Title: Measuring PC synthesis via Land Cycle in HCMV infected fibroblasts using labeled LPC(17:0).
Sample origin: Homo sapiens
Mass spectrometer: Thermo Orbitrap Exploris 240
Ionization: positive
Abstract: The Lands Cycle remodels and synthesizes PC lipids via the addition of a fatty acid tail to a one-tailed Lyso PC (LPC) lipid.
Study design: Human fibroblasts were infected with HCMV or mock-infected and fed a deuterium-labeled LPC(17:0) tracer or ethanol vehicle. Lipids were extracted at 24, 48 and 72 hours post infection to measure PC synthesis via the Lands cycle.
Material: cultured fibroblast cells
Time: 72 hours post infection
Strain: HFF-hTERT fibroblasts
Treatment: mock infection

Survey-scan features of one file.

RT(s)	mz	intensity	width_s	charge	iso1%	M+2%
474	845.608	3.8e5	10	-	-	-
474	1562.110	2.8e5	3	-	-	-
474	835.668	2.8e5	10	-	-	-
474	731.541	2.4e5	7	-	-	-
474	279.159	2.3e5	16	-	-	-
474	1542.617	2.1e5	6	-	-	-
474	1559.112	1.7e5	7	-	-	-
474	699.254	1.5e5	6	-	-	-
475	642.602	4.4e5	3	-	-	-
475	1170.784	4.3e5	4	1	70	-
475	558.509	4.2e5	4	-	-	-
475	808.665	4.0e5	4	1	52	-
475	830.647	3.0e5	4	-	-	-
475	852.503	3.0e5	5	-	-	-
475	572.488	2.6e5	21	-	-	-
475	802.573	2.6e5	12	-	-	-
475	1073.854	2.0e5	3	-	-	-
476	523.472	5.7e5	4	-	-	-
476	1148.801	4.4e5	4	1	55	-
476	563.464	4.0e5	3	-	-	-
476	763.728	3.8e5	4	1	48	-
476	850.570	3.7e5	12	-	-	-
476	1525.138	2.7e5	6	-	-	-
476	380.352	2.3e5	6	-	-	-
476	528.411	1.6e5	6	-	-	-
477	823.666	2.4e5	5	-	-	-
477	442.228	2.0e5	6	-	-	-
478	782.605	5.7e5	24	1	72	-
478	813.543	3.9e5	23	-	-	-
478	822.538	2.6e5	6	-	-	-
478	864.637	3.0e5	11	-	-	-
478	816.627	2.7e5	8	-	-	-
478	893.559	2.2e5	6	-	-	-
478	739.544	2.1e5	10	-	-	-
478	726.660	1.5e5	6	-	-	-
479	821.624	5.9e5	29	-	-	-
479	902.584	3.7e5	13	1	56	-
479	852.569	3.1e5	6	-	-	-
480	888.647	3.5e5	21	-	-	-
480	901.637	2.9e5	10	-	-	-
480	381.167	2.6e5	9	-	-	-
480	849.622	2.5e5	7	-	-	-
480	919.575	2.1e5	6	-	-	-
481	827.575	7.8e5	11	-	-	-
481	868.555	7.5e5	13	1	88	-
481	850.630	3.3e5	13	1	71	-
481	235.169	3.1e5	8	-	-	-
481	574.555	2.6e5	3	-	-	-
481	718.633	2.5e5	6	-	-	-
481	617.513	1.7e5	4	-	-	-
481	536.400	1.6e5	5	-	-	-
482	774.626	8.2e5	12	-	-	-
482	532.439	4.8e5	4	-	-	-
482	634.540	4.2e5	7	-	-	-
482	822.625	3.9e5	6	-	-	-
482	796.664	3.3e5	4	1	47	-
482	808.089	2.9e5	5	-	-	-
482	866.587	2.3e5	8	-	-	-
482	833.238	2.3e5	5	-	-	-
482	781.592	1.9e5	4	-	-	-
482	877.572	1.8e5	6	-	-	-
482	568.566	7.1e5	4	-	-	-
482	1576.225	5.8e5	8	-	-	-
482	584.525	5.4e5	6	-	-	-
482	831.694	5.1e5	11	1	54	-
482	550.556	2.6e5	3	-	-	-
482	930.545	2.6e5	4	-	-	-
483	549.488	4.1e5	5	-	-	-
483	564.432	3.8e5	6	-	-	-
483	778.623	2.9e5	11	-	-	-
483	940.555	2.9e5	10	-	-	-
483	889.649	2.9e5	16	-	-	-
483	817.576	1.9e5	9	-	-	-
483	735.608	1.7e5	23	-	-	-
483	970.614	1.5e5	5	-	-	-
484	872.567	4.3e5	7	1	62	-
484	766.654	4.0e5	3	-	-	-
484	946.572	3.9e5	12	-	-	-
484	589.480	3.8e5	6	-	-	-
484	668.618	3.7e5	7	1	61	-
484	828.577	3.3e5	8	-	-	-
484	832.652	3.3e5	10	-	-	-
484	870.552	3.2e5	15	-	-	-
484	816.548	2.2e5	8	-	-	-
484	805.593	1.9e5	9	-	-	-
485	798.627	7.1e5	14	-	-	-
485	800.108	6.7e5	9	-	-	-
485	1577.228	6.0e5	6	1	53	-
485	419.316	2.3e5	5	-	-	-
485	562.410	2.3e5	48	-	-	-
485	1204.902	2.2e5	9	-	-	-
485	601.523	1.4e5	5	-	-	-
485	785.627	1.4e5	5	-	-	-
485	313.274	1.2e5	6	-	-	-
486	704.558	7.0e5	8	1	41	-
486	759.608	4.5e5	14	-	-	-
486	1174.758	3.3e5	3	-	-	-
486	861.617	2.9e5	12	-	-	-
486	765.642	2.8e5	16	-	-	-
486	816.123	2.3e5	6	-	-	-
486	228.966	2.2e5	13	-	-	-
486	688.197	2.1e5	3	-	-	-
486	1153.828	5.1e5	3	1	70	-
486	734.606	4.4e5	14	-	-	-
486	1203.795	3.9e5	3	1	59	-
486	1118.792	3.6e5	4	-	-	-
486	706.573	3.4e5	6	-	-	-
486	757.582	1.5e5	8	-	-	-
487	823.601	5.8e5	17	-	-	-
487	805.638	2.8e5	5	-	-	-
487	726.541	2.4e5	6	-	-	-
487	721.557	1.4e5	13	-	-	-
488	758.605	8.0e5	19	-	-	-
488	581.561	3.9e5	3	-	-	-
488	852.587	2.6e5	6	-	-	-
488	848.613	1.3e5	9	-	-	-
489	804.588	3.3e5	10	-	-	-
489	682.682	3.0e5	3	-	-	-
489	579.402	1.8e5	15	-	-	-
490	701.409	7.9e5	4	1	39	-
490	782.595	1.7e5	11	-	-	-
490	918.708	1.7e5	4	-	-	-
490	808.621	1.3e5	10	-	-	-
490	837.683	7.9e5	10	1	57	-
490	593.598	6.3e5	5	1	49	-
490	694.495	3.3e5	4	-	-	-
490	502.410	2.5e5	39	-	-	-
490	824.108	2.2e5	4	-	-	-
490	650.608	2.0e5	4	-	-	-
490	778.590	1.6e5	5	-	-	-
490	422.217	1.6e5	22	-	-	-
491	774.537	6.8e5	6	1	59	-
491	652.671	4.7e5	4	-	-	-
491	885.784	4.3e5	3	1	53	-
491	760.621	4.3e5	15	-	-	-
491	824.553	3.0e5	7	-	-	-
491	761.712	2.7e5	4	-	-	-
491	589.555	2.4e5	6	-	-	-
491	868.603	2.1e5	23	-	-	-
491	587.548	2.0e5	3	-	-	-
491	822.622	1.8e5	3	-	-	-
491	722.665	1.5e5	5	-	-	-
491	890.584	1.2e5	8	-	-	-
492	610.540	4.3e5	7	-	-	-
492	771.636	3.3e5	4	-	-	-
492	568.363	2.8e5	47	-	-	-
492	630.478	1.1e5	7	-	-	-
493	904.600	2.7e5	11	1	75	-
493	695.637	2.1e5	6	-	-	-
494	911.801	7.8e5	4	1	63	-
494	802.571	6.3e5	10	1	48	-
494	624.236	5.7e5	5	1	27	32
494	630.618	3.3e5	3	-	-	-
494	615.496	3.2e5	9	-	-	-
494	575.503	2.7e5	7	-	-	-
494	694.634	2.6e5	8	-	-	-
494	847.623	2.4e5	24	-	-	-
494	866.652	2.1e5	13	-	-	-
494	762.527	1.6e5	20	-	-	-
494	842.563	4.1e5	5	1	58	-
494	848.636	2.9e5	3	1	82	-
494	876.670	2.8e5	3	-	-	-
494	1139.821	2.7e5	3	-	-	-
494	1160.800	2.6e5	4	-	-	-
494	859.663	1.9e5	6	-	-	-
494	838.557	1.7e5	6	-	-	-
494	607.433	1.6e5	26	-	-	-
494	846.635	1.5e5	10	-	-	-
494	537.535	1.4e5	10	-	-	-
495	778.572	5.0e5	9	1	55	-
495	479.320	1.3e5	6	-	-	-
495	536.165	1.1e5	9	-	-	-
496	825.683	7.5e5	11	1	64	26
496	784.621	3.1e5	21	1	57	-
496	560.479	1.6e5	6	-	-	-
496	569.366	8.5e4	6	-	-	-
497	846.621	4.1e5	23	-	-	-
497	682.634	1.9e5	3	-	-	-
497	598.540	1.7e5	3	-	-	-
497	550.353	1.3e5	7	-	-	-
497	871.620	1.3e5	7	-	-	-
498	877.636	4.1e5	8	1	41	-
498	823.638	3.6e5	15	-	-	-
498	660.556	1.6e5	3	-	-	-
498	869.606	1.4e5	18	-	-	-
498	802.687	5.2e5	6	1	25	-
498	824.614	4.5e5	10	-	-	-
498	825.619	4.1e5	9	-	-	-
498	823.158	3.6e5	5	2	66	-
498	1150.818	2.5e5	4	1	107	-
498	814.558	2.2e5	15	-	-	-
498	644.597	1.6e5	7	-	-	-
499	822.636	6.7e5	15	1	57	-
499	757.592	6.5e5	9	-	-	-
499	796.582	5.5e5	7	1	56	-
499	786.680	4.6e5	4	-	-	-
499	872.636	2.7e5	26	1	56	-
499	626.587	2.2e5	7	-	-	-
499	790.572	1.6e5	7	1	68	-
499	780.552	1.6e5	13	-	-	-
499	762.624	1.4e5	15	-	-	-
500	893.623	5.4e5	12	-	-	-
500	203.081	4.9e5	9	-	-	-
500	808.663	3.8e5	4	-	-	-
500	636.556	3.1e5	6	-	-	-
500	823.131	3.0e5	11	2	130	-
500	891.665	2.6e5	15	-	-	-
500	641.511	2.3e5	5	-	-	-
500	879.673	2.2e5	7	-	-	-
500	1172.800	1.8e5	4	-	-	-
500	881.726	1.6e5	5	-	-	-
500	887.633	1.4e5	11	-	-	-
500	363.157	1.2e5	6	-	-	-
501	851.639	7.9e5	11	1	71	-
501	842.653	7.0e5	15	1	26	-
501	1215.992	6.6e5	4	1	56	-
501	799.640	6.6e5	20	1	32	-
501	696.613	6.4e5	6	1	65	-
501	762.589	5.1e5	22	-	-	-
501	897.635	4.1e5	11	1	56	29
501	601.520	2.9e5	6	-	-	-
501	833.159	2.5e5	6	-	-	-
501	1000.764	2.4e5	3	-	-	-
501	371.101	2.0e5	6	-	-	-
501	805.640	1.7e5	7	-	-	-
501	1009.766	1.5e5	5	-	-	-
501	815.562	1.3e5	7	-	-	-
502	636.592	5.8e5	5	1	51	-
502	597.509	4.1e5	5	-	-	-
502	594.582	3.8e5	4	-	-	-
502	776.604	1.9e5	6	-	-	-
502	853.694	1.1e5	3	-	-	-
503	637.624	2.9e5	3	-	-	-
503	638.627	2.0e5	3	-	-	-
503	869.658	1.6e5	5	2	115	-
503	933.632	1.5e5	11	1	72	-
503	806.605	4.7e5	7	1	55	-
503	890.662	4.6e5	16	-	-	-
503	812.697	4.1e5	4	-	-	-
503	894.628	3.0e5	11	1	67	-
503	724.644	2.4e5	5	-	-	-
503	965.623	1.8e5	15	1	80	-
503	828.587	1.8e5	5	1	56	-
503	625.540	1.6e5	4	-	-	-
503	560.479	1.2e5	21	-	-	-
504	820.663	5.7e5	4	1	60	-
504	313.274	5.7e5	4	-	-	-
504	920.642	4.8e5	14	-	-	-
504	663.496	4.0e5	5	1	51	-
504	971.640	3.2e5	12	1	54	-
504	656.618	2.5e5	5	-	-	-
504	823.601	2.5e5	9	-	-	-
504	426.319	2.1e5	11	-	-	-
504	669.577	1.9e5	5	-	-	-
504	865.145	1.8e5	10	-	-	-
504	889.648	1.4e5	6	-	-	-
504	730.538	1.1e5	14	-	-	-
504	546.359	1.0e5	11	-	-	-
505	798.680	5.4e5	4	1	48	-
505	607.470	2.8e5	5	-	-	-
505	806.650	1.8e5	6	-	-	-
505	912.599	9.8e4	7	-	-	-
506	642.579	5.1e5	6	1	45	-
506	628.587	1.4e5	4	-	-	-
506	537.535	1.3e5	33	-	-	-
506	835.526	1.3e5	12	-	-	-
506	890.743	9.7e4	4	-	-	-
507	822.598	3.6e5	7	-	-	-
507	921.646	2.8e5	15	-	-	-
507	721.718	2.8e5	7	1	48	-
507	825.699	1.7e5	4	-	-	-
507	844.665	1.6e5	5	-	-	-
507	747.714	1.5e5	5	-	-	-
507	844.578	1.1e5	6	-	-	-
507	810.636	9.3e4	10	-	-	-
507	520.436	8.9e4	6	-	-	-
507	904.599	8.6e4	6	-	-	-
507	660.592	8.2e4	11	-	-	-
507	551.551	5.1e5	3	1	35	-
507	652.671	2.2e5	3	-	-	-
507	846.677	2.0e5	4	-	-	-
507	777.619	1.1e5	6	-	-	-
507	749.588	8.0e4	11	-	-	-
508	684.590	5.5e5	4	1	40	-
508	380.352	4.2e5	5	1	17	-
508	749.712	1.9e5	4	-	-	-
508	840.727	1.1e5	4	-	-	-
508	792.638	9.5e4	9	-	-	-
509	763.728	7.7e5	4	1	50	-
509	756.634	2.1e5	7	1	47	-
509	579.534	2.0e5	5	-	-	-
509	792.588	1.0e5	8	-	-	-
509	780.552	9.7e4	10	-	-	-
510	861.680	3.0e5	12	1	45	-
510	648.629	1.8e5	3	-	-	-
510	578.587	1.5e5	4	-	-	-
510	579.402	1.1e5	10	-	-	-
510	766.655	1.0e5	5	-	-	-
510	826.658	8.5e4	18	-	-	-
510	503.356	7.9e4	19	-	-	-
511	339.289	3.3e5	5	-	-	-
511	740.656	2.2e5	4	-	-	-
511	791.636	1.9e5	7	-	-	-
511	619.527	1.1e5	7	-	-	-
511	656.563	9.1e4	3	-	-	-
511	221.117	7.2e4	24	-	-	-
511	890.585	6.1e4	9	-	-	-
511	804.587	4.6e5	7	1	51	-
511	1164.833	3.4e5	5	1	84	-
511	596.598	2.7e5	5	-	-	-
511	1186.816	2.4e5	4	1	63	-
511	682.634	1.9e5	5	-	-	-
511	633.485	1.8e5	5	1	56	-
511	654.603	1.8e5	4	-	-	-
511	634.613	1.4e5	3	-	-	-
511	838.557	9.5e4	14	-	-	-
511	636.592	7.5e4	7	-	-	-
511	258.270	6.7e4	19	-	-	-
511	527.320	5.5e4	6	-	-	-
512	235.169	1.9e5	69	-	-	-
512	772.733	1.1e5	3	-	-	-
512	784.664	8.8e4	3	-	-	-
512	625.236	8.8e4	24	-	-	-
512	1371.382	8.8e4	3	-	-	-
512	640.624	7.6e4	4	-	-	-
513	773.729	4.7e5	4	1	43	-
513	733.718	2.2e5	4	-	-	-
513	850.631	1.9e5	6	-	-	-
513	610.593	1.6e5	6	-	-	-
513	673.612	1.1e5	3	-	-	-
513	830.603	1.1e5	18	-	-	-
513	816.574	9.0e4	16	-	-	-
513	917.682	8.1e4	13	-	-	-
513	640.551	6.0e4	8	-	-	-
514	823.665	5.9e5	11	1	58	15
514	808.621	2.2e5	11	-	-	-
514	848.652	1.7e5	19	-	-	-
514	822.681	9.9e4	10	-	-	-
514	832.621	7.7e4	8	-	-	-
514	299.062	6.8e4	17	-	-	-
515	732.590	1.3e5	9	1	61	-
515	765.643	1.2e5	27	-	-	-
515	840.572	7.2e4	15	-	-	-
515	754.691	6.5e4	6	-	-	-
516	666.639	2.9e5	4	1	47	-
516	590.587	2.7e5	4	1	42	-
516	622.613	1.8e5	4	-	-	-
516	623.616	1.2e5	5	-	-	-
516	916.678	1.2e5	25	-	-	-
516	688.621	1.1e5	3	-	-	-
516	420.219	9.0e4	15	-	-	-
516	837.545	7.3e4	12	-	-	-
516	393.291	5.8e4	15	-	-	-
516	800.652	3.0e5	30	-	-	-
516	782.650	2.2e5	5	1	44	-
516	773.652	1.6e5	5	-	-	-
516	623.501	1.4e5	3	-	-	-
516	848.612	1.3e5	7	1	58	-
516	618.545	1.2e5	4	-	-	-
516	795.634	8.0e4	4	-	-	-
516	821.623	7.3e4	4	-	-	-
516	454.374	6.8e4	5	-	-	-
516	891.652	6.5e4	7	-	-	-
516	906.616	5.8e4	11	-	-	-
517	638.572	7.6e5	7	1	46	8
517	632.634	5.1e5	3	1	36	-
517	878.685	4.0e5	4	1	49	-
517	850.652	3.5e5	4	1	66	-
517	854.662	3.0e5	23	1	44	19
517	902.665	2.0e5	4	1	58	-
517	860.674	2.0e5	4	-	-	-
517	856.703	1.7e5	3	-	-	-
517	650.644	1.7e5	3	-	-	-
517	899.801	1.4e5	3	-	-	-
517	802.569	1.3e5	7	-	-	-
517	922.692	1.0e5	3	-	-	-
517	788.543	6.7e4	13	-	-	-
517	312.326	6.2e4	12	-	-	-
517	895.621	5.7e4	6	-	-	-
518	643.527	5.6e5	7	1	43	-
518	722.665	4.8e5	6	1	48	-
518	780.587	3.4e5	7	1	50	-
518	849.681	2.7e5	13	1	58	-
518	849.655	1.1e5	25	-	-	-
518	605.551	8.6e4	10	-	-	-
518	514.395	5.5e4	11	-	-	-
519	698.254	6.0e5	5	1	59	28
519	735.733	3.1e5	4	1	49	-
519	659.501	7.6e4	7	-	-	-
519	680.619	5.5e4	3	-	-	-
520	656.595	5.8e5	5	1	51	-
520	860.694	5.0e5	4	1	51	-
520	838.711	4.8e5	4	1	46	-
520	603.535	4.6e5	7	1	41	-
520	694.718	4.6e5	3	1	41	-
520	844.669	3.7e5	16	-	-	-
520	680.702	1.6e5	3	-	-	-
520	761.729	1.4e5	5	-	-	-
520	713.586	1.4e5	2	1	41	-
520	605.511	1.4e5	5	-	-	-
